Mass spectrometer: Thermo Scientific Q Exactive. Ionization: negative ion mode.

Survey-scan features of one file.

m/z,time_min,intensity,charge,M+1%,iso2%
228.064,10.30,1.2e5,-,-,-
294.093,10.30,9.8e4,-,-,-
227.056,10.30,8.8e4,-,-,-
448.195,10.30,8.2e4,-,-,-
166.051,10.30,6.8e4,-,-,-
240.996,10.30,6.3e4,-,-,-
318.054,10.30,5.7e4,-,-,-
294.179,10.32,3.3e5,-,-,-
219.020,10.32,3.0e5,-,-,-
336.148,10.32,2.7e5,1,21,-
147.946,10.32,2.6e5,-,-,-
170.080,10.32,2.6e5,-,-,-
204.055,10.32,2.6e5,-,-,-
317.139,10.32,2.4e5,1,25,-
121.944,10.32,2.0e5,-,-,-
233.056,10.32,1.8e5,-,-,-
143.071,10.32,1.3e5,-,-,-
148.906,10.32,1.2e5,-,-,-
221.154,10.32,1.2e5,-,-,-
323.156,10.32,1.0e5,-,-,-
214.833,10.32,1.0e5,-,-,-
274.096,10.32,8.0e4,-,-,-
264.032,10.32,7.0e4,-,-,-
354.102,10.32,6.9e4,-,-,-
273.099,10.32,6.2e4,-,-,-
251.161,10.32,6.2e4,-,-,-
232.951,10.32,5.5e4,-,-,-
221.800,10.32,5.2e4,-,-,-
327.181,10.32,5.2e4,-,-,-
129.727,10.32,4.0e4,-,-,-
149.944,10.34,1.4e5,-,-,-
221.018,10.34,1.2e5,-,-,-
137.035,10.34,1.2e5,-,-,-
222.021,10.34,1.0e5,-,-,-
226.801,10.34,8.9e4,-,-,-
212.834,10.34,8.5e4,-,-,-
215.015,10.34,7.7e4,-,-,-
254.143,10.34,7.6e4,-,-,-
425.175,10.34,6.5e4,-,-,-
129.075,10.34,6.1e4,-,-,-
126.056,10.34,6.1e4,-,-,-
152.035,10.34,5.7e4,-,-,-
379.118,10.34,5.4e4,-,-,-
228.079,10.34,4.6e4,-,-,-
116.972,10.37,3.3e5,-,-,-
133.094,10.37,1.4e5,-,-,-
150.948,10.37,8.1e4,-,-,-
84.009,10.37,6.4e4,-,-,-
167.071,10.37,6.1e4,-,-,-
180.037,10.37,6.0e4,-,-,-
138.860,10.37,5.1e4,-,-,-
117.019,10.39,2.9e5,-,-,-
130.115,10.39,1.1e5,-,-,-
151.040,10.39,9.8e4,-,-,-
90.028,10.39,8.0e4,-,-,-
122.025,10.39,7.8e4,-,-,-
93.046,10.39,5.7e4,-,-,-
168.030,10.39,4.8e4,-,-,-
273.102,10.39,4.8e4,-,-,-
118.051,10.39,4.7e4,-,-,-
197.048,10.39,4.4e4,-,-,-
239.059,10.39,4.0e4,-,-,-
146.908,10.41,2.3e5,-,-,-
131.043,10.41,2.2e5,-,-,-
146.046,10.41,1.8e5,-,-,-
90.971,10.41,1.4e5,-,-,-
74.024,10.41,1.1e5,-,-,-
130.051,10.41,1.0e5,-,-,-
102.019,10.41,9.1e4,-,-,-
103.956,10.41,6.0e4,-,-,-
101.981,10.41,5.3e4,-,-,-
309.171,10.41,4.0e4,-,-,-
116.035,10.44,3.8e5,-,-,-
121.014,10.44,9.6e4,-,-,-
213.186,10.44,6.9e4,-,-,-
105.979,10.44,5.1e4,-,-,-
145.040,10.44,5.0e4,-,-,-
131.035,10.44,4.8e4,-,-,-
120.016,10.46,1.2e5,-,-,-
108.937,10.46,6.6e4,-,-,-
100.004,10.46,6.2e4,-,-,-
130.116,10.46,5.2e4,-,-,-
246.981,10.46,5.2e4,-,-,-
221.030,10.46,4.8e4,-,-,-
224.165,10.48,3.9e5,-,-,-
77.015,10.48,2.0e5,-,-,-
131.071,10.48,6.9e4,-,-,-
124.984,10.48,6.7e4,-,-,-
221.104,10.48,6.1e4,-,-,-
134.024,10.48,4.8e4,-,-,-
187.107,10.48,4.8e4,-,-,-
159.085,10.48,4.7e4,-,-,-
165.022,10.48,4.7e4,-,-,-
139.015,10.48,4.1e4,-,-,-
128.072,10.51,2.8e5,-,-,-
118.030,10.51,6.8e4,-,-,-
151.061,10.53,5.9e4,-,-,-
214.083,10.53,5.2e4,-,-,-
199.055,10.55,3.4e5,-,-,-
286.078,10.55,1.9e5,-,-,-
301.120,10.55,8.2e4,-,-,-
268.068,10.55,5.3e4,-,-,-
123.020,10.55,4.2e4,-,-,-
149.043,10.58,1.8e5,-,-,-
100.040,10.58,1.6e5,-,-,-
244.031,10.58,1.4e5,-,-,-
120.987,10.58,4.3e4,-,-,-
175.984,10.60,2.0e5,-,-,-
222.012,10.60,1.1e5,-,-,-
188.036,10.60,9.4e4,-,-,-
206.002,10.62,1.6e5,-,-,-
264.022,10.62,8.9e4,-,-,-
319.077,10.62,8.0e4,-,-,-
147.986,10.65,2.5e5,-,-,-
306.033,10.65,1.3e5,-,-,-
290.055,10.65,9.6e4,-,-,-
158.939,10.65,7.6e4,-,-,-
232.026,10.65,4.5e4,-,-,-
123.989,10.72,1.2e5,-,-,-
77.015,10.77,1.0e5,-,-,-
207.999,10.77,4.9e4,-,-,-
181.009,10.79,1.6e5,-,-,-
204.970,10.79,6.7e4,-,-,-
233.021,10.82,2.1e5,-,-,-
135.894,10.82,5.3e4,-,-,-
332.145,10.84,3.2e5,1,9,-
270.039,10.84,5.8e4,-,-,-
130.040,10.89,1.7e5,-,-,-
346.025,10.96,5.1e4,-,-,-
219.977,11.11,4.1e4,-,-,-
77.015,11.14,9.5e4,-,-,-
240.964,11.16,5.0e4,-,-,-
177.967,11.18,4.0e4,-,-,-
143.991,11.21,1.4e5,-,-,-
256.995,11.21,1.4e5,-,-,-
141.070,11.21,1.1e5,-,-,-
381.009,11.21,4.7e4,-,-,-
322.967,11.21,4.1e4,-,-,-
338.998,11.21,4.0e4,-,-,-
223.020,11.23,1.1e5,-,-,-
236.992,11.26,8.4e4,-,-,-
217.104,11.28,6.6e4,-,-,-
105.989,11.33,4.4e5,-,-,-
140.963,11.33,1.2e5,-,-,-
238.025,11.36,3.1e5,1,9,30
179.989,11.36,2.8e5,1,10,-
216.900,11.36,7.4e4,-,-,-
265.044,11.38,4.3e5,1,11,-
163.040,11.38,3.3e5,-,-,-
405.104,11.38,1.3e5,1,21,-
181.063,11.38,1.0e5,-,-,-
278.043,11.38,7.1e4,-,-,-
276.054,11.38,6.8e4,-,-,-
148.970,11.38,5.8e4,-,-,-
216.043,11.38,4.8e4,-,-,-
441.081,11.38,4.1e4,-,-,-
580.161,11.38,4.1e4,-,-,-
119.050,11.40,2.3e5,1,11,-
361.140,11.40,8.1e4,1,23,-
459.108,11.40,6.8e4,-,-,-
211.882,11.43,5.0e4,-,-,-
322.078,11.45,1.3e5,1,13,18
284.051,11.45,1.3e5,-,-,-
236.971,11.45,6.8e4,-,-,-
338.056,11.48,2.8e5,1,16,-
278.034,11.48,1.4e5,-,-,-
344.072,11.48,1.2e5,-,-,-
140.964,11.48,1.2e5,-,-,-
236.024,11.48,7.8e4,-,-,-
216.902,11.48,7.5e4,-,-,-
399.087,11.48,4.1e4,-,-,-
77.015,11.50,1.0e5,-,-,-
130.134,11.50,8.1e4,-,-,-
360.038,11.50,7.7e4,-,-,-
202.026,11.52,4.0e5,1,15,9
299.006,11.52,2.2e5,1,8,-
234.976,11.52,1.7e5,-,-,-
283.028,11.52,1.0e5,-,-,-
127.001,11.52,9.8e4,-,-,-
314.946,11.52,6.9e4,-,-,-
359.015,11.52,6.6e4,-,-,-
202.987,11.52,5.7e4,-,-,-
220.996,11.55,1.8e5,-,-,-
420.059,11.55,1.1e5,1,16,-
374.992,11.55,8.5e4,-,-,-
193.911,11.55,5.8e4,-,-,-
88.004,11.59,1.0e5,-,-,-
115.004,11.59,5.7e4,-,-,-
254.170,11.62,3.2e5,-,-,-
116.035,11.62,2.5e5,-,-,-
281.039,11.62,2.5e5,-,-,-
146.046,11.62,2.5e5,-,-,-
199.055,11.62,2.4e5,-,-,-
180.144,11.62,2.4e5,-,-,-
132.982,11.62,2.2e5,-,-,-
179.990,11.62,2.2e5,-,-,-
501.215,11.62,1.1e5,-,-,-
380.163,11.62,1.0e5,-,-,-
156.121,11.62,8.3e4,-,-,-
370.026,11.62,7.7e4,-,-,-
